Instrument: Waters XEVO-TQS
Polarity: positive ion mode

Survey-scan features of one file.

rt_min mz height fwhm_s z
0.15 75.218 1.8e6 22 -
0.19 74.514 2.1e6 67 -
0.22 134.359 2.3e6 67 -
0.22 131.735 2.1e6 55 -
0.25 192.987 1.5e6 16 -
0.29 87.955 3.0e6 133 -
0.29 180.314 2.1e6 12 -
0.29 131.607 1.8e6 29 -
0.32 133.975 2.4e6 59 -
0.32 173.402 1.7e6 18 -
0.32 118.485 1.6e6 8 -
0.36 115.605 2.0e6 18 -
0.39 160.153 2.5e6 69 -
0.39 179.226 2.3e6 14 -
0.39 148.312 2.2e6 16 -
0.39 116.053 2.2e6 24 -
0.42 121.046 2.2e6 14 -
0.42 175.706 1.8e6 14 -
0.42 163.865 1.6e6 49 -
0.46 133.847 2.6e6 77 -
0.46 178.458 2.3e6 43 -
0.46 160.089 2.3e6 18 -
0.46 171.162 2.0e6 16 -
0.46 178.522 2.0e6 16 -
0.46 142.423 1.9e6 27 -
0.46 162.265 1.7e6 27 -
0.46 100.884 1.7e6 14 -
0.46 87.699 1.5e6 22 -
0.49 170.970 2.3e6 27 -
0.49 173.594 2.2e6 43 -
0.49 172.698 1.9e6 20 -
0.49 197.020 1.7e6 14 -
0.49 160.217 1.7e6 20 -
0.49 216.989 1.6e6 22 -
0.53 142.935 3.0e6 206 -
0.53 140.183 2.2e6 37 -
0.53 117.525 2.0e6 18 -
0.53 198.748 2.0e6 18 -
0.53 120.790 1.9e6 12 -
0.53 134.103 1.6e6 14 -
0.56 143.639 2.3e6 20 -
0.56 279.458 1.8e6 20 -
0.56 219.358 1.7e6 10 -
0.59 181.146 3.1e6 55 -
0.59 191.259 2.8e6 31 -
0.59 115.221 1.7e6 14 -
0.59 100.820 1.7e6 14 -
0.59 119.190 1.6e6 24 -
0.63 131.671 2.4e6 24 -
0.63 146.904 2.4e6 29 -
0.63 142.103 2.1e6 37 -
0.63 173.466 1.9e6 29 -
0.63 120.726 1.6e6 22 -
0.66 141.911 2.3e6 110 -
0.66 216.925 2.3e6 65 -
0.66 74.066 1.9e6 20 -
0.66 257.185 1.9e6 18 -
0.66 131.863 1.8e6 16 -
0.66 73.874 1.8e6 49 -
0.66 120.598 1.7e6 10 -
0.70 180.506 2.7e6 18 -
0.70 74.578 2.2e6 57 -
0.70 171.354 1.5e6 24 -
0.73 175.706 2.7e6 14 -
0.73 115.157 2.5e6 41 -
0.73 87.763 2.4e6 57 -
0.73 143.896 1.7e6 12 -
0.76 115.861 3.3e6 108 -
0.76 116.117 2.7e6 63 -
0.76 142.551 2.4e6 31 -
0.76 162.393 2.3e6 22 -
0.76 216.669 2.2e6 18 -
0.76 143.127 2.0e6 33 -
0.76 190.363 1.8e6 20 -
0.80 139.351 2.6e6 20 -
0.80 119.254 2.0e6 14 -
0.80 160.217 2.0e6 20 -
0.80 172.826 1.9e6 14 -
0.80 118.421 1.7e6 18 -
0.80 171.162 1.7e6 16 -
0.80 139.479 1.5e6 22 -
0.83 163.993 1.5e6 8 -
0.83 170.586 1.4e6 16 -
0.87 170.714 2.6e6 22 -
0.87 139.543 2.5e6 45 -
0.87 170.778 2.2e6 41 -
0.87 144.088 1.5e6 24 -
0.90 146.520 2.2e6 18 -
0.90 178.842 2.2e6 128 -
0.90 175.450 1.7e6 45 -
0.93 131.927 2.4e6 45 -
0.93 114.837 2.2e6 18 -
0.93 173.018 2.1e6 27 -
0.93 144.664 1.9e6 14 -
0.93 120.598 1.8e6 12 -
0.97 198.812 2.1e6 8 -
0.97 202.396 2.0e6 71 -
0.97 132.055 1.7e6 14 -
0.97 173.210 1.7e6 16 -
0.97 194.908 1.6e6 16 -
0.97 203.356 1.5e6 16 -
0.97 170.906 1.2e6 12 -
1.00 74.962 2.7e6 55 -
1.00 173.530 2.6e6 31 -
1.00 173.658 2.5e6 43 -
1.00 133.719 2.4e6 20 -
1.04 190.427 2.9e6 39 -
1.04 202.460 2.8e6 108 -
1.04 135.255 2.4e6 27 -
1.04 121.110 2.4e6 41 -
1.04 190.491 2.0e6 12 -
1.04 120.790 2.0e6 16 -
1.07 218.397 2.7e6 110 -
1.07 199.068 2.1e6 18 -
1.07 138.711 2.0e6 22 -
1.10 118.742 2.9e6 249 -
1.10 140.055 2.8e6 192 -
1.10 177.370 2.8e6 47 -
1.10 114.645 2.3e6 18 -
1.10 139.415 2.0e6 77 -
1.10 146.584 1.9e6 16 -
1.14 159.577 2.6e6 20 -
1.14 73.938 2.1e6 20 -
1.14 159.641 2.1e6 18 -
1.14 131.799 1.7e6 27 -
1.14 101.012 1.4e6 14 -
1.17 216.861 3.0e6 20 -
1.17 219.294 2.7e6 51 -
1.17 122.326 2.6e6 18 -
1.17 142.167 2.3e6 43 -
1.17 178.970 2.1e6 31 -
1.17 146.456 1.8e6 10 -
1.17 149.336 1.8e6 18 -
1.17 73.746 1.4e6 8 -
1.21 118.549 2.4e6 41 -
1.21 74.066 2.2e6 39 -
1.21 176.026 2.0e6 22 -
1.21 142.359 1.6e6 22 -
1.24 88.083 2.0e6 10 -
1.24 174.170 1.9e6 24 -
1.27 115.925 2.4e6 139 -
1.27 120.726 2.3e6 35 -
1.27 131.351 1.9e6 14 -
1.27 73.874 1.9e6 18 -
1.27 173.466 1.8e6 10 -
1.27 133.655 1.3e6 8 -
1.31 143.127 2.7e6 10 -
1.31 120.982 2.6e6 77 -
1.31 179.034 2.5e6 31 -
1.31 142.487 2.5e6 100 -
1.31 164.377 2.0e6 27 -
1.31 162.265 2.0e6 14 -
1.31 178.586 1.9e6 29 -
1.31 146.712 1.4e6 12 -
1.34 174.106 3.0e6 29 -
1.34 142.807 2.5e6 106 -
1.34 258.849 1.9e6 20 -
1.34 176.282 1.7e6 27 -
1.38 160.089 3.3e6 67 -
1.38 173.786 2.5e6 37 -
1.38 216.733 2.2e6 10 -
1.38 146.776 1.9e6 31 -
1.38 120.534 1.9e6 41 -
1.38 216.797 1.6e6 27 -
1.41 180.314 2.3e6 10 -
1.41 176.154 2.2e6 37 -
1.44 87.635 2.6e6 45 -
1.44 163.417 2.4e6 10 -
1.44 141.783 2.2e6 27 -
1.44 115.157 1.9e6 10 -
1.48 163.545 3.2e6 22 -
1.48 164.313 3.0e6 39 -
1.48 161.817 3.0e6 33 -
1.48 175.898 2.2e6 33 -
1.48 175.642 2.2e6 20 -
1.48 148.312 1.5e6 22 -
1.48 178.714 1.4e6 10 -
1.51 88.083 2.6e6 20 -
1.51 118.293 2.3e6 18 -
1.51 122.326 1.9e6 20 -
1.51 171.162 1.8e6 41 -
1.51 173.082 1.7e6 14 -
1.51 146.456 1.7e6 10 -
1.51 143.191 1.7e6 80 -
1.51 216.669 1.5e6 20 -
1.55 114.773 3.2e6 57 -
1.55 87.699 3.2e6 18 -
1.55 150.424 2.5e6 59 -
1.55 178.906 2.4e6 104 -
1.55 142.423 2.3e6 27 -
1.55 162.201 1.9e6 92 -
1.55 117.461 1.9e6 29 -
1.55 114.837 1.8e6 14 -
1.55 133.527 1.8e6 22 -
1.55 172.762 1.7e6 41 -
1.55 172.698 1.7e6 18 -
1.55 74.130 1.6e6 43 -
1.58 118.934 2.8e6 186 -
1.58 116.053 2.6e6 73 -
1.58 100.948 2.4e6 18 -
1.58 74.194 2.3e6 16 -
1.58 88.211 2.3e6 10 -
1.58 139.351 1.6e6 16 -
1.61 139.479 2.7e6 33 -
1.61 132.055 2.4e6 18 -
1.65 159.705 2.9e6 206 -
1.65 131.927 2.3e6 18 -
1.65 170.970 2.1e6 61 -
1.65 133.975 2.0e6 16 -
1.65 133.655 1.7e6 14 -
1.68 162.329 2.5e6 43 -
1.68 131.735 2.3e6 12 -
1.68 116.117 2.1e6 24 -
1.68 176.090 1.9e6 75 -
1.72 175.834 2.9e6 47 -
1.72 139.799 2.6e6 94 -
1.72 142.551 2.3e6 31 -
1.72 147.096 1.9e6 14 -
1.72 117.333 1.9e6 22 -
1.72 121.430 1.7e6 35 -
1.72 170.842 1.7e6 12 -
1.75 143.063 2.7e6 167 -
1.75 175.386 2.6e6 61 -
1.75 178.714 2.5e6 96 -
1.75 173.722 2.2e6 45 -
1.75 178.650 2.0e6 29 -
1.75 115.541 1.8e6 35 -
1.75 142.103 1.8e6 29 -
1.75 146.520 1.6e6 18 -
1.75 146.584 1.5e6 24 -
1.78 176.026 2.5e6 120 -
1.78 218.333 2.0e6 31 -
1.78 257.185 2.0e6 20 -
1.78 181.146 1.8e6 16 -
1.82 149.272 2.3e6 86 -
1.82 146.456 2.2e6 12 -
1.82 121.174 1.7e6 22 -
1.82 142.231 1.7e6 18 -
1.82 216.797 1.6e6 29 -
1.82 216.605 1.5e6 18 -
1.82 147.032 1.4e6 10 -
1.85 87.763 2.4e6 61 -
1.85 198.812 2.0e6 18 -
1.85 115.221 2.0e6 16 -
1.85 147.224 1.4e6 22 -
1.89 279.330 2.4e6 24 -
1.89 87.571 1.7e6 16 -
1.89 73.746 1.7e6 18 -
1.92 139.671 2.9e6 39 -
1.92 74.578 2.5e6 22 -
1.92 141.527 2.4e6 63 -
1.92 142.167 2.2e6 22 -
1.95 149.400 2.6e6 22 -
1.95 146.712 2.3e6 31 -
1.95 131.799 2.2e6 51 -
1.95 120.726 2.0e6 33 -
1.95 174.106 2.0e6 31 -
1.95 202.396 2.0e6 47 -
1.95 176.282 1.7e6 22 -
1.95 175.450 1.6e6 10 -
1.95 142.423 1.4e6 12 -
1.99 160.153 2.2e6 18 -
1.99 175.578 1.7e6 33 -
1.99 138.903 1.6e6 14 -
2.02 175.770 3.1e6 86 -
2.02 175.514 3.0e6 33 -
2.02 74.642 2.2e6 92 -
2.02 133.271 2.1e6 71 -
2.02 141.783 2.0e6 45 -
2.02 74.514 1.9e6 31 -
2.02 171.034 1.8e6 49 -
2.02 146.776 1.7e6 14 -
2.02 216.733 1.6e6 14 -
2.02 216.925 1.5e6 16 -
2.06 118.229 3.2e6 86 -
2.06 147.160 2.5e6 35 -
2.06 163.289 2.4e6 31 -
2.06 219.358 2.1e6 57 -
2.06 173.466 1.5e6 16 -
2.09 347.304 2.1e6 12 -
2.09 100.756 1.8e6 24 -
2.12 142.999 3.1e6 94 -
2.12 348.328 3.0e6 14 -
2.12 142.615 2.7e6 31 -
2.12 173.850 2.2e6 65 -
2.12 173.786 2.2e6 47 -
2.12 348.520 1.9e6 10 -
2.12 73.682 1.6e6 16 -
2.16 162.073 2.5e6 63 -
2.16 278.370 2.5e6 37 -
2.16 141.591 2.3e6 126 -
2.16 116.181 2.2e6 82 -
2.16 180.378 2.2e6 37 -
2.16 88.019 2.0e6 69 -
2.16 173.594 1.8e6 82 -
2.19 173.658 2.4e6 14 -
2.19 141.463 2.1e6 73 -
2.19 160.217 1.9e6 24 -
2.19 131.735 1.7e6 20 -
2.19 61.329 1.4e6 14 -
2.23 142.103 3.0e6 37 -
2.23 161.625 2.9e6 110 -
2.23 119.190 2.6e6 24 -
2.23 132.375 2.3e6 77 -
2.23 170.714 2.2e6 24 -
2.23 176.218 2.1e6 24 -
2.26 118.357 2.8e6 82 -
2.26 74.130 2.4e6 37 -
2.26 75.218 2.0e6 27 -
2.26 116.117 2.0e6 22 -
2.26 170.778 2.0e6 49 -
2.29 143.127 2.9e6 57 -
2.29 87.571 2.6e6 16 -
2.29 74.194 2.4e6 20 -
2.29 160.153 2.2e6 16 -
2.29 100.948 1.7e6 18 -
2.29 164.121 1.3e6 14 -
2.33 279.330 2.9e6 37 -
2.33 120.598 2.5e6 18 -
2.33 171.226 2.4e6 43 -
2.33 117.589 2.3e6 49 -
2.33 133.975 1.8e6 37 -
2.33 178.010 1.4e6 20 -
2.33 170.906 1.4e6 12 -
2.36 170.842 2.6e6 22 -
2.36 117.525 2.5e6 20 -
2.36 118.485 2.5e6 135 -
2.36 122.326 2.4e6 29 -
2.36 141.527 2.4e6 45 -
2.36 180.570 2.4e6 92 -
2.36 134.039 2.0e6 18 -
2.36 216.669 1.8e6 41 -
2.40 178.650 2.5e6 14 -
2.40 88.147 2.3e6 57 -
2.40 181.211 2.0e6 18 -
2.43 146.648 2.1e6 27 -
2.43 146.712 1.9e6 12 -
2.43 131.991 1.6e6 33 -
2.46 74.514 2.2e6 57 -
2.46 87.699 2.1e6 41 -
2.46 216.861 2.1e6 10 -
2.46 139.351 2.1e6 20 -
2.46 114.837 2.0e6 18 -
2.46 160.281 1.6e6 18 -
2.46 134.103 1.3e6 18 -
2.50 159.577 2.9e6 171 -
2.50 141.847 2.6e6 200 -
2.50 88.083 2.3e6 82 -
2.50 175.386 2.1e6 33 -
2.50 178.522 2.0e6 71 -
2.50 73.938 1.9e6 29 -
2.50 101.012 1.8e6 14 -
2.50 114.709 1.6e6 39 -
2.53 141.719 2.7e6 100 -
2.53 133.911 2.0e6 16 -
2.53 142.423 2.0e6 12 -
2.57 114.901 2.5e6 37 -
2.57 178.970 2.2e6 14 -
2.57 256.289 2.2e6 27 -
2.57 142.167 2.1e6 20 -
2.57 146.584 2.0e6 24 -
2.57 217.117 1.5e6 20 -
2.60 159.513 3.0e6 114 -
2.60 139.415 2.5e6 41 -
2.60 114.773 2.3e6 77 -
2.60 142.039 2.3e6 45 -
2.60 199.004 2.0e6 31 -
2.60 175.450 1.9e6 41 -
2.60 73.810 1.7e6 10 -
2.60 279.394 1.6e6 12 -
2.63 159.449 2.9e6 102 -
2.63 115.733 2.7e6 114 -
2.63 118.421 2.1e6 80 -
2.63 101.140 1.9e6 16 -
2.63 87.571 1.8e6 18 -
2.63 175.578 1.7e6 39 -
2.63 120.982 1.5e6 37 -
2.67 134.295 2.3e6 18 -
2.67 115.093 1.8e6 18 -
2.67 121.046 1.7e6 12 -
2.67 176.282 1.6e6 37 -
2.67 133.463 1.5e6 12 -
2.70 141.399 2.5e6 35 -
2.70 138.647 2.5e6 39 -
2.70 133.719 2.1e6 41 -
2.70 147.096 1.9e6 33 -
2.70 150.424 1.9e6 24 -
2.70 172.698 1.7e6 24 -
2.74 173.530 2.3e6 80 -
2.74 256.481 2.2e6 22 -
2.74 173.658 1.8e6 35 -
2.74 61.329 1.7e6 14 -
2.74 170.778 1.6e6 24 -
2.74 216.797 1.5e6 18 -
2.74 262.625 1.2e6 20 -
2.77 118.678 2.8e6 31 -
2.77 134.167 2.7e6 37 -
2.77 179.162 2.5e6 55 -
2.77 118.293 2.5e6 43 -
2.77 115.669 2.2e6 53 -
